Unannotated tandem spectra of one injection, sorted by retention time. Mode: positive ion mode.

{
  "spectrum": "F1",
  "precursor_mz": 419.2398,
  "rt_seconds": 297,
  "mz_array": [135.072,179.067,181.085,207.099,208.107,216.112,220.099,233.115,234.121,246.150,247.135,263.123,275.123,281.137,282.151,287.159,312.924,331.151,367.710,402.232,417.218,419.238],
  "intensity_array": [7,11,7,11,6,11,8,11,6,11,10,43,8,7,6,13,7,29,6,8,16,100]
}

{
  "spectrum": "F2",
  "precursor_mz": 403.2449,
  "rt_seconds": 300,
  "mz_array": [147.082,152.074,153.062,193.101,233.120,250.127,265.034,280.859,286.993,289.101,295.174,317.146,324.242,325.204,327.224,340.678,356.188,364.185,384.372,389.234,401.232,403.245],
  "intensity_array": [7,6,5,6,6,7,6,5,5,5,5,5,5,5,5,5,6,6,6,5,69,100]
}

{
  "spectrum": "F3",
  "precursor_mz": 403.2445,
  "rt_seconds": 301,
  "mz_array": [147.123,157.087,166.097,190.963,201.104,233.118,250.118,275.016,278.144,295.180,313.163,323.214,324.931,333.221,337.668,346.888,347.037,360.237,363.171,399.773,401.230,403.243],
  "intensity_array": [6,9,8,6,10,12,8,8,6,6,6,7,7,6,7,6,7,7,6,6,49,100]
}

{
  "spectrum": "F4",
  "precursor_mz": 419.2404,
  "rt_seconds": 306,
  "mz_array": [123.043,163.078,178.098,191.101,195.096,207.097,219.097,220.102,233.115,234.123,247.128,268.147,287.160,288.164,290.148,312.885,329.140,331.150,401.228,402.231,417.224,419.239],
  "intensity_array": [5,4,5,6,5,7,19,8,9,20,8,4,27,8,6,4,5,19,6,6,17,100]
}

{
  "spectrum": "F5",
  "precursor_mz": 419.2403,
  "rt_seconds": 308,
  "mz_array": [147.078,165.089,177.086,178.094,206.135,217.119,219.100,221.110,233.113,234.122,235.130,263.128,266.111,275.127,287.161,289.139,331.152,332.153,333.166,401.236,402.240,419.240],
  "intensity_array": [3,3,3,8,3,3,8,3,14,24,5,4,3,3,5,3,7,3,3,5,4,100]
}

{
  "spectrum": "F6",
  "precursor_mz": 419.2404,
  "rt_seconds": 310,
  "mz_array": [135.077,165.087,178.092,216.110,219.101,220.101,233.112,234.121,235.125,247.130,251.126,263.125,287.156,288.157,290.146,319.151,331.148,343.228,401.229,402.231,417.224,419.240],
  "intensity_array": [9,7,7,6,9,5,11,19,5,6,6,8,4,4,10,4,6,4,8,5,8,100]
}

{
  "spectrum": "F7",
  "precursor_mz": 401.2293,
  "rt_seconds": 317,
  "mz_array": [131.097,185.133,220.102,229.029,234.119,237.157,248.079,249.111,255.171,285.081,287.131,302.928,328.257,332.846,336.024,342.406,355.879,356.244,369.239,371.982,399.241,401.228],
  "intensity_array": [6,6,5,6,9,6,6,5,8,6,5,6,6,6,6,7,6,6,5,5,8,100]
}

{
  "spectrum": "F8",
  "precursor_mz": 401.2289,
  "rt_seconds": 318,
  "mz_array": [54.935,91.047,147.125,159.119,178.895,184.105,192.073,198.134,219.101,220.099,233.111,254.128,259.130,290.934,301.177,311.924,355.179,365.229,366.889,399.207,399.302,401.228],
  "intensity_array": [5,6,5,5,6,5,5,5,5,5,10,5,8,6,5,6,5,6,5,7,9,100]
}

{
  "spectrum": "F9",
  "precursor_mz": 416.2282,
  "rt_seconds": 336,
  "mz_array": [119.023,133.070,135.037,167.069,167.979,177.087,179.066,191.938,193.120,219.097,220.105,233.112,234.120,245.119,246.161,274.146,287.162,289.193,291.118,331.152,401.230,402.240],
  "intensity_array": [13,14,13,13,13,19,61,13,22,26,19,31,18,32,15,13,100,20,16,23,60,54]
}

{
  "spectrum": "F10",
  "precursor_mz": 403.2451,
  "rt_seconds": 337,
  "mz_array": [107.007,156.980,178.092,179.064,179.100,219.097,229.077,259.127,260.138,278.984,311.116,314.186,331.148,343.184,355.185,356.190,383.217,386.321,400.333,401.228,401.283,403.244],
  "intensity_array": [2,2,2,2,2,3,2,2,3,2,2,4,2,2,8,2,2,2,2,15,2,100]
}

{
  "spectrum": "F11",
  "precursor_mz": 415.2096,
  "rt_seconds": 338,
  "mz_array": [147.074,167.101,179.065,201.075,205.089,205.174,219.095,233.110,246.158,263.057,267.150,268.173,281.102,285.149,287.112,287.157,328.196,347.210,394.129,401.227,413.257,415.212],
  "intensity_array": [28,28,55,30,33,28,28,38,53,30,35,30,31,53,31,100,34,34,29,49,43,28]
}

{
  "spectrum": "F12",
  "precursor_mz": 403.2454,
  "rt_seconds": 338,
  "mz_array": [155.056,178.091,216.066,217.113,223.128,227.096,233.110,259.139,260.131,274.154,277.106,303.188,304.961,313.005,325.153,355.179,356.196,362.678,382.656,383.219,401.230,403.245],
  "intensity_array": [2,2,1,2,2,2,2,1,2,2,1,2,2,2,2,4,1,2,1,2,16,100]
}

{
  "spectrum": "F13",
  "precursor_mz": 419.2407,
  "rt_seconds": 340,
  "mz_array": [134.031,135.040,135.076,179.067,180.068,191.106,219.097,233.113,234.121,235.128,246.158,247.161,263.126,263.162,275.125,287.161,291.114,331.149,401.227,402.235,417.214,419.241],
  "intensity_array": [2,4,3,12,4,2,3,9,14,4,15,4,2,2,3,6,2,7,5,4,2,100]
}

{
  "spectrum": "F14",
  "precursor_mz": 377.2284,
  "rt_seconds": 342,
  "mz_array": [51.064,105.066,121.025,137.058,138.063,145.078,191.070,193.081,221.110,221.146,233.156,248.139,289.142,290.141,297.184,301.144,317.189,359.220,360.226,361.242,375.213,377.228],
  "intensity_array": [8,8,12,11,9,8,9,9,12,14,8,15,25,9,9,8,9,11,9,8,14,100]
}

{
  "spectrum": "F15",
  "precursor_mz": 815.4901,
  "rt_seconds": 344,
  "mz_array": [141.075,179.067,199.073,219.107,233.076,234.124,236.973,259.169,263.122,287.158,288.157,291.129,331.148,401.228,404.244,418.233,419.238,420.241,421.249,435.232,463.304,813.516],
  "intensity_array": [4,15,4,7,4,8,5,7,5,18,8,5,11,5,4,5,100,25,9,7,5,4]
}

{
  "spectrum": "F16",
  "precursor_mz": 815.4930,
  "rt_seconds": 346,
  "mz_array": [179.071,201.086,245.159,246.160,258.161,261.143,287.159,288.165,289.157,309.097,333.158,359.187,403.247,419.240,420.245,422.250,429.257,435.232,483.012,494.797,546.166,813.436],
  "intensity_array": [5,6,5,7,5,5,11,5,4,5,4,4,6,100,27,4,4,7,5,5,5,5]
}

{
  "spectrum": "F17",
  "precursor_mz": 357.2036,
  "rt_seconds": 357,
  "mz_array": [109.026,135.067,165.059,169.098,171.079,191.938,269.112,275.161,298.046,311.194,312.196,315.110,321.716,322.667,325.106,331.692,339.191,345.171,355.147,355.185,355.284,357.203],
  "intensity_array": [4,4,4,5,4,4,9,4,4,4,6,4,4,4,4,4,17,7,4,4,8,100]
}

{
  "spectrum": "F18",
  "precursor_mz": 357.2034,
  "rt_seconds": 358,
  "mz_array": [129.023,192.104,231.188,239.148,267.151,275.191,279.041,280.196,281.146,285.011,311.149,312.192,314.184,318.210,327.681,331.153,339.191,340.199,355.191,355.276,355.347,357.203],
  "intensity_array": [4,4,4,5,4,4,4,4,4,4,4,5,4,4,4,4,8,6,4,9,4,100]
}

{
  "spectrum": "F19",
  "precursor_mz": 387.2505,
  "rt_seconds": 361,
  "mz_array": [135.081,139.073,146.096,181.050,187.083,205.080,223.145,232.135,249.108,258.152,259.127,296.193,303.122,329.091,349.182,351.209,361.242,372.221,384.233,385.235,385.707,387.250],
  "intensity_array": [3,3,5,3,3,4,3,3,3,4,3,4,3,4,4,3,3,5,3,24,3,100]
}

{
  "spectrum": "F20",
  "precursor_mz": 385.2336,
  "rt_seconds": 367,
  "mz_array": [116.987,135.109,137.055,138.047,173.024,175.104,181.120,183.119,237.062,281.190,292.894,323.132,330.154,337.712,343.184,344.121,356.207,366.879,371.177,383.109,383.222,385.235],
  "intensity_array": [6,6,9,8,7,7,6,7,9,8,7,9,8,8,6,7,6,8,7,7,16,100]
}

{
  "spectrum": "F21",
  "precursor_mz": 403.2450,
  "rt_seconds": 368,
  "mz_array": [110.032,133.065,139.999,167.065,178.095,179.068,207.098,219.097,220.103,231.132,271.163,274.153,275.126,275.155,291.155,303.149,315.156,316.156,385.229,386.246,401.226,403.245],
  "intensity_array": [5,5,5,9,6,14,5,65,15,5,5,30,4,15,6,4,25,5,14,6,14,100]
}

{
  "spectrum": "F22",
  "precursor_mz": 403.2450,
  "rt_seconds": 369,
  "mz_array": [98.971,167.064,178.096,179.067,194.084,218.128,219.097,219.125,220.102,231.131,238.112,247.117,271.164,272.172,274.152,275.128,291.060,291.150,315.155,385.234,401.227,403.244],
  "intensity_array": [4,6,6,18,4,6,36,7,10,8,4,5,7,6,50,5,5,10,37,10,14,100]
}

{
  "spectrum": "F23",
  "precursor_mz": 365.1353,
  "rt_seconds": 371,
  "mz_array": [91.053,105.071,115.076,129.066,155.083,157.101,166.173,171.118,191.191,197.129,215.143,232.152,247.166,269.050,278.133,283.202,293.136,299.200,319.951,329.248,363.216,365.136],
  "intensity_array": [5,7,5,5,7,8,5,9,5,5,6,7,10,5,5,8,10,9,5,6,59,100]
}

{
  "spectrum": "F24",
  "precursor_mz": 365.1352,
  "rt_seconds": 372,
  "mz_array": [116.039,119.083,131.084,145.113,147.118,148.085,195.114,201.125,223.122,226.953,238.160,293.141,316.217,317.210,325.127,327.227,328.234,362.185,362.250,363.217,363.252,365.135],
  "intensity_array": [8,8,12,9,13,8,9,14,14,9,9,17,8,10,12,11,9,8,10,71,33,100]
}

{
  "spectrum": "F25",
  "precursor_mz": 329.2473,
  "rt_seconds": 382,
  "mz_array": [93.070,119.085,143.083,155.084,157.099,185.096,187.145,194.120,195.108,199.148,203.141,213.163,239.055,239.178,241.194,245.150,265.191,271.095,273.064,283.204,327.238,329.244],
  "intensity_array": [8,10,20,22,13,17,9,8,8,11,8,8,8,13,10,8,24,9,9,16,12,100]
}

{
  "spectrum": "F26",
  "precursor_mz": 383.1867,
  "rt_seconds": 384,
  "mz_array": [116.049,117.065,118.065,119.068,133.075,137.062,144.044,148.953,161.132,208.094,223.122,224.124,227.177,240.149,293.173,311.039,334.122,339.051,363.194,363.263,381.204,383.186],
  "intensity_array": [2,1,6,2,3,1,1,1,1,1,15,2,1,1,1,1,1,1,1,1,1,100]
}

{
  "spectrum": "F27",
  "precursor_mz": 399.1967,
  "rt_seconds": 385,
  "mz_array": [111.041,117.066,135.116,151.003,165.052,177.032,178.092,179.065,201.101,223.115,254.208,257.139,263.142,274.141,285.155,295.171,315.155,329.245,344.224,372.220,397.242,399.199],
  "intensity_array": [21,24,23,30,22,20,24,60,23,24,25,25,21,22,25,21,58,32,27,22,39,100]
}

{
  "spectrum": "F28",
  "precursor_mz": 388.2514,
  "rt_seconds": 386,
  "mz_array": [117.071,121.100,147.038,149.016,155.083,173.129,199.060,241.162,257.065,258.100,261.807,267.216,269.100,276.096,321.181,326.173,353.226,363.266,370.364,385.237,386.241,388.255],
  "intensity_array": [19,13,13,16,14,15,12,14,17,14,12,17,13,13,19,15,13,12,17,36,59,100]
}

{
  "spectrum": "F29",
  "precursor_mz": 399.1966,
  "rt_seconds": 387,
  "mz_array": [117.067,139.005,157.085,161.095,178.094,179.069,217.129,232.143,247.092,259.131,272.144,273.147,273.173,291.160,299.197,315.159,321.184,333.200,385.241,392.184,397.242,399.196],
  "intensity_array": [16,18,34,15,30,34,17,18,19,16,18,20,17,27,19,37,34,21,28,16,21,100]
}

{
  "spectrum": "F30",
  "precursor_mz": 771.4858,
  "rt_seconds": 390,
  "mz_array": [121.062,129.061,161.059,165.123,185.020,226.943,233.147,274.224,365.208,370.134,385.239,387.252,388.189,388.249,390.204,403.246,558.779,577.298,585.269,691.064,762.885,771.484],
  "intensity_array": [8,9,8,6,7,7,6,6,6,6,11,16,6,15,7,11,7,7,9,6,7,100]
}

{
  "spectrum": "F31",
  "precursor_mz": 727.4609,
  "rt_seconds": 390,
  "mz_array": [139.071,161.129,171.058,217.135,272.163,347.251,348.220,348.287,349.228,349.276,360.849,362.242,385.231,389.147,403.246,423.118,491.240,545.111,628.933,650.941,724.309,727.457],
  "intensity_array": [10,9,7,10,8,7,7,7,8,7,8,8,8,9,8,7,8,7,9,7,7,100]
}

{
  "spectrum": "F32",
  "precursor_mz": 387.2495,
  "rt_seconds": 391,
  "mz_array": [144.096,145.097,165.054,209.119,219.105,229.110,229.159,259.134,274.125,275.117,285.007,309.045,317.142,346.017,351.004,360.029,366.120,370.222,384.213,384.742,385.236,387.249],
  "intensity_array": [2,2,2,2,2,2,2,3,2,3,2,2,2,2,2,2,2,2,2,2,56,100]
}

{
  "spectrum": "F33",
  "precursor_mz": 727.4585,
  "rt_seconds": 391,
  "mz_array": [128.950,145.065,259.130,333.202,335.123,341.129,355.279,361.211,365.134,377.178,385.235,386.235,387.254,403.254,404.245,598.743,606.417,615.751,661.403,683.405,725.145,727.461],
  "intensity_array": [7,8,8,7,7,6,6,7,11,6,11,7,7,12,9,6,8,6,6,7,7,100]
}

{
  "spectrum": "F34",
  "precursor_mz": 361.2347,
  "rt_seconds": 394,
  "mz_array": [119.085,141.069,143.071,155.104,159.076,159.114,167.068,167.090,183.116,185.101,187.151,207.100,247.167,271.205,283.199,299.201,315.268,317.207,329.249,345.244,359.217,361.233],
  "intensity_array": [8,9,8,7,7,8,5,5,6,5,8,7,9,6,8,10,6,7,9,11,24,100]
}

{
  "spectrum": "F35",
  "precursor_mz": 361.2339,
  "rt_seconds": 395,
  "mz_array": [109.063,143.071,155.082,155.106,177.106,187.143,200.117,219.137,247.164,283.203,299.203,300.202,311.675,315.268,338.198,341.206,342.206,345.240,346.244,359.142,359.218,361.234],
  "intensity_array": [13,13,12,12,8,25,8,14,15,8,19,9,9,13,8,16,11,19,11,8,76,100]
}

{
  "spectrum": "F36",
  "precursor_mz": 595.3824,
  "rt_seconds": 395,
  "mz_array": [143.080,186.071,214.084,235.130,243.125,299.125,301.136,317.205,319.167,325.174,385.234,430.685,462.808,471.260,487.233,509.116,525.270,533.238,537.133,538.024,574.351,595.380],
  "intensity_array": [6,6,6,6,7,6,6,7,8,9,10,8,8,6,7,7,7,7,8,10,6,100]
}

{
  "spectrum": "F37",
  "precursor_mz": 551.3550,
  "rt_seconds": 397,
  "mz_array": [132.054,169.091,183.078,235.129,256.102,257.107,272.302,297.225,304.062,400.971,418.109,452.242,464.141,481.279,491.161,505.968,511.342,535.318,539.253,549.157,549.348,551.356],
  "intensity_array": [9,9,7,7,8,9,10,6,8,7,10,8,7,7,9,9,8,6,6,7,7,100]
}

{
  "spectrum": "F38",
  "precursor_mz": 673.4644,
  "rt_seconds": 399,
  "mz_array": [187.086,207.103,226.143,237.108,246.164,257.121,277.132,320.190,323.196,334.129,337.231,338.236,341.208,357.210,359.220,360.224,361.231,362.236,364.298,367.054,385.236,419.229],
  "intensity_array": [7,7,6,6,6,10,6,5,6,6,13,8,33,6,100,18,30,9,6,7,8,5]
}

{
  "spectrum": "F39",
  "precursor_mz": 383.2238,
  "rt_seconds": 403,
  "mz_array": [91.053,131.081,142.077,145.061,151.118,160.057,167.073,194.120,195.120,227.144,231.092,241.193,265.189,283.206,284.216,301.216,319.162,329.247,330.243,347.263,355.196,363.195],
  "intensity_array": [21,22,23,21,23,22,20,20,26,22,22,23,21,45,21,53,24,100,32,51,33,26]
}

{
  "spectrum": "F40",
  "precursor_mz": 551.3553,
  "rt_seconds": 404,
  "mz_array": [122.063,140.070,141.047,155.083,171.065,185.077,187.083,202.079,215.085,275.118,300.170,331.674,337.171,348.651,366.246,404.183,426.244,443.183,459.082,530.310,549.274,551.356],
  "intensity_array": [3,3,3,3,3,3,3,3,2,2,2,3,2,4,2,4,3,3,3,3,3,100]
}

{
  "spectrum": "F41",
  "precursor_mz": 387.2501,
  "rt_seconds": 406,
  "mz_array": [143.085,174.806,185.133,189.094,207.097,211.112,219.105,228.189,233.109,263.086,265.192,269.122,285.171,302.218,302.913,318.912,336.184,362.082,368.871,369.176,385.233,387.248],
  "intensity_array": [4,2,2,2,3,2,2,2,2,2,2,2,2,2,2,2,2,3,2,2,60,100]
}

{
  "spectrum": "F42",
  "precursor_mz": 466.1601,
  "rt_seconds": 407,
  "mz_array": [97.095,140.067,154.086,165.056,166.029,183.000,184.130,196.133,199.091,211.070,238.143,239.147,254.150,261.131,285.010,329.271,337.166,405.139,426.240,463.300,464.301,466.157],
  "intensity_array": [5,8,9,5,7,5,14,5,8,7,72,8,5,5,6,5,9,6,8,58,27,100]
}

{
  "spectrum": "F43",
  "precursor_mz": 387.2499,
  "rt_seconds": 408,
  "mz_array": [117.071,149.062,179.146,185.109,194.933,207.103,210.185,213.069,222.120,243.082,255.208,263.128,270.040,291.148,297.180,321.395,329.248,341.206,365.682,384.351,385.235,387.249],
  "intensity_array": [2,2,2,2,2,2,2,2,3,2,3,3,2,2,2,2,3,3,2,2,45,100]
}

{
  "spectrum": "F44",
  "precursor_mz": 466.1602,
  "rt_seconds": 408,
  "mz_array": [153.074,154.087,156.076,167.078,167.129,183.040,184.132,191.068,192.990,199.093,210.143,238.143,239.143,247.086,278.130,337.166,440.897,462.405,463.301,464.249,464.303,466.162],
  "intensity_array": [8,12,7,11,13,9,24,8,8,9,11,63,20,8,8,14,9,9,66,8,38,100]
}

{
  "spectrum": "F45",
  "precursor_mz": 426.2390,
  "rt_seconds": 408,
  "mz_array": [157.027,164.020,168.088,229.074,237.105,241.038,264.120,266.195,291.090,335.217,337.813,341.210,359.218,370.241,381.213,387.250,388.248,400.210,403.166,411.251,424.219,426.238],
  "intensity_array": [8,9,8,8,9,9,9,9,8,8,9,11,13,8,8,40,21,8,8,9,14,100]
}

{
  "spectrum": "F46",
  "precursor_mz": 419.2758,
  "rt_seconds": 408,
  "mz_array": [128.916,149.096,158.924,171.081,179.068,193.085,197.137,200.125,207.103,219.172,269.099,275.140,293.138,329.141,330.045,330.247,337.239,373.919,387.252,409.702,417.216,419.275],
  "intensity_array": [7,6,5,5,6,12,5,6,5,5,6,5,6,5,5,5,9,6,12,5,9,100]
}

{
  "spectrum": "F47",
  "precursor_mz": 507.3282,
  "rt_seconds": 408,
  "mz_array": [95.111,127.036,133.101,171.066,173.084,247.083,260.109,307.169,337.236,341.165,343.061,409.110,427.255,429.248,442.261,451.213,470.150,487.251,491.129,493.350,505.289,507.324],
  "intensity_array": [9,9,7,8,8,8,7,7,6,6,6,6,6,6,6,7,6,8,8,6,6,100]
}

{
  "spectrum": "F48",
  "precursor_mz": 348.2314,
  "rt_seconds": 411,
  "mz_array": [123.075,131.085,132.086,143.086,147.079,155.061,155.103,187.114,192.137,199.110,202.076,211.062,225.109,229.069,237.127,283.177,283.223,301.213,305.129,329.243,335.197,348.232],
  "intensity_array": [8,44,12,9,13,8,8,7,8,9,8,7,8,13,9,9,9,9,8,9,8,100]
}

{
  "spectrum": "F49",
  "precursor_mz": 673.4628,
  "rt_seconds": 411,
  "mz_array": [149.061,207.099,223.033,229.080,313.230,321.232,325.212,331.229,335.179,337.234,341.208,357.233,359.004,359.219,360.220,361.234,363.249,364.253,367.131,388.250,407.178,518.275],
  "intensity_array": [6,10,5,20,5,5,6,5,6,23,20,6,5,100,37,9,35,7,5,7,5,7]
}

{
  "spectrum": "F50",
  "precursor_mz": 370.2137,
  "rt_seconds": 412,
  "mz_array": [99.082,193.051,199.132,211.074,245.187,258.276,285.141,291.220,301.160,322.692,324.195,331.232,335.192,335.396,336.706,347.162,354.694,355.157,359.248,361.156,367.722,370.213],
  "intensity_array": [5,6,6,7,6,6,5,6,5,7,5,5,10,6,6,5,7,11,6,6,7,100]
}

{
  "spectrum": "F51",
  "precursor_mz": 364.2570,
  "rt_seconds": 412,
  "mz_array": [131.084,158.102,159.115,185.133,185.982,211.062,217.147,222.141,234.145,241.196,249.102,250.184,265.183,286.310,299.205,303.209,315.107,317.209,320.254,323.053,328.932,345.229],
  "intensity_array": [44,37,38,44,34,40,36,39,100,34,40,39,37,43,34,34,37,34,37,42,46,34]
}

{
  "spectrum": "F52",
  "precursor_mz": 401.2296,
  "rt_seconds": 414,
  "mz_array": [104.024,151.074,178.095,179.070,228.141,230.087,246.119,249.105,261.140,263.119,274.145,276.132,279.114,287.050,321.859,327.980,359.214,384.235,398.258,399.247,399.319,401.228],
  "intensity_array": [7,6,7,11,8,8,8,7,7,7,9,7,7,7,7,8,10,9,8,7,7,100]
}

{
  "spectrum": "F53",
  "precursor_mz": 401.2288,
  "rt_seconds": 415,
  "mz_array": [109.065,143.066,207.100,217.126,219.098,243.129,269.158,296.087,300.190,303.881,313.142,315.155,318.707,319.237,345.231,358.189,359.219,367.096,376.120,387.249,399.252,401.229],
  "intensity_array": [9,9,9,9,9,11,15,9,9,9,30,14,9,9,9,11,20,10,9,14,20,100]
}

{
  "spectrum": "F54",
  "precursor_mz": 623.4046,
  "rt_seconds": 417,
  "mz_array": [173.130,255.215,256.217,265.128,301.213,307.201,313.190,323.198,324.200,325.206,329.196,329.904,330.194,339.162,341.207,342.212,364.220,470.289,470.795,471.298,554.338,621.410],
  "intensity_array": [12,7,5,5,7,5,6,100,28,9,9,5,6,6,90,20,5,17,9,11,6,7]
}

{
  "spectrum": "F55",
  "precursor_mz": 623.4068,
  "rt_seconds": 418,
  "mz_array": [173.133,265.157,270.312,287.206,301.219,313.184,320.192,320.704,323.198,324.200,325.215,329.700,331.189,339.159,341.209,342.210,343.212,357.170,470.291,470.796,471.301,553.343],
  "intensity_array": [5,5,9,5,11,6,5,5,83,32,8,7,5,8,100,26,10,7,26,10,8,7]
}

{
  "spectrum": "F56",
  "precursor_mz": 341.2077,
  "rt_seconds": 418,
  "mz_array": [109.104,119.084,131.084,132.084,133.100,157.095,159.114,173.135,181.101,185.131,255.208,256.215,283.203,298.167,301.215,302.223,313.184,319.223,323.202,331.192,339.167,341.207],
  "intensity_array": [14,14,23,11,30,9,31,54,9,18,29,12,10,9,100,24,17,15,18,13,20,11]
}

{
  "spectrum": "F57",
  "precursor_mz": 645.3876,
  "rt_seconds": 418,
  "mz_array": [156.009,175.072,188.095,221.051,268.232,270.315,325.196,339.155,343.224,345.179,346.183,354.222,357.132,357.183,359.177,359.218,363.188,363.246,364.187,495.325,556.195,645.386],
  "intensity_array": [7,6,6,6,6,11,6,6,6,100,38,6,5,9,5,7,57,8,20,6,6,21]
}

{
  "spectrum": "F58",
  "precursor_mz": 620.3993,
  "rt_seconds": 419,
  "mz_array": [133.100,159.115,173.128,270.310,286.212,313.184,319.216,321.050,323.197,324.202,325.200,329.191,337.238,339.167,341.206,342.213,364.225,413.204,470.294,470.794,471.291,620.397],
  "intensity_array": [8,7,12,9,5,6,6,6,88,21,5,5,7,8,100,17,7,6,27,17,11,7]
}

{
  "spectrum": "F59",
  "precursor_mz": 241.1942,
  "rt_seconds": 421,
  "mz_array": [107.083,113.960,133.097,134.006,141.069,141.959,142.078,149.053,157.100,165.095,173.131,174.157,177.098,189.021,193.106,198.112,206.109,211.116,228.108,229.122,239.184,241.194],
  "intensity_array": [11,12,8,7,11,9,13,8,31,8,22,7,8,7,9,7,7,7,12,7,7,100]
}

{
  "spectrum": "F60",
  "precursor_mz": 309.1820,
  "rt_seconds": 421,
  "mz_array": [123.079,147.101,159.118,163.142,178.082,192.175,197.015,209.122,218.008,248.904,249.894,261.166,270.306,273.266,289.084,291.152,302.187,303.191,306.681,307.166,307.225,309.180],
  "intensity_array": [5,5,5,5,8,6,5,5,6,5,6,5,6,5,5,5,5,7,7,15,6,100]
}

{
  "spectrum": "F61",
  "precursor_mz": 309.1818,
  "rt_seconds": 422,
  "mz_array": [140.143,180.088,186.140,187.950,201.059,228.159,235.166,282.205,286.191,291.084,291.197,296.139,307.135,307.175,307.219,309.181],
  "intensity_array": [4,4,5,5,4,4,5,5,4,4,5,5,5,13,7,100]
}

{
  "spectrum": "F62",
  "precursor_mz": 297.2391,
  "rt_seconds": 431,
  "mz_array": [68.937,91.051,147.052,154.135,158.963,183.207,190.927,191.065,211.086,214.909,219.155,237.129,249.186,253.110,263.119,263.193,275.253,278.223,279.236,295.081,295.111,297.238],
  "intensity_array": [5,5,6,6,6,5,5,5,5,5,5,5,7,5,5,5,11,6,6,6,5,100]
}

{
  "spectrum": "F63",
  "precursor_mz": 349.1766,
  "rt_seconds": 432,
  "mz_array": [133.097,147.120,149.133,151.089,155.088,172.122,235.129,262.103,267.125,270.231,270.311,285.223,289.122,291.166,305.242,318.196,333.244,333.279,334.237,347.184,347.258,349.177],
  "intensity_array": [7,8,10,7,6,8,29,7,7,7,7,8,8,8,7,6,10,10,6,6,16,100]
}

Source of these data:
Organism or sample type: Cyanobacteria
Instrument: maXis
Preparation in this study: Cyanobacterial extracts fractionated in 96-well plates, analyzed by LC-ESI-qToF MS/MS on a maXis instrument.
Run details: method: LC-ESI-qToF MS/MS, maXis
Dataset: Cyanobacteria
Repository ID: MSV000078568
